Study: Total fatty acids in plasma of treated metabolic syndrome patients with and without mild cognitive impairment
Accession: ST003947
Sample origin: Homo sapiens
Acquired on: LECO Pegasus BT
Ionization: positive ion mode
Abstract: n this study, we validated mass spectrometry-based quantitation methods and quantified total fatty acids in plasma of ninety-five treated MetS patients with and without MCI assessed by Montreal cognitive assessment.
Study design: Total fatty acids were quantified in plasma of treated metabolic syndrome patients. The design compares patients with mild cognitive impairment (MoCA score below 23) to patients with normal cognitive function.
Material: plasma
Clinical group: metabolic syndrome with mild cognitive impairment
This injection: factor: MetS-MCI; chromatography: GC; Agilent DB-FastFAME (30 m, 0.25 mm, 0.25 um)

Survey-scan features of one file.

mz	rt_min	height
74.015	7.39	1.3e2
55.054	10.40	1.1e5
79.054	18.89	2.6e4
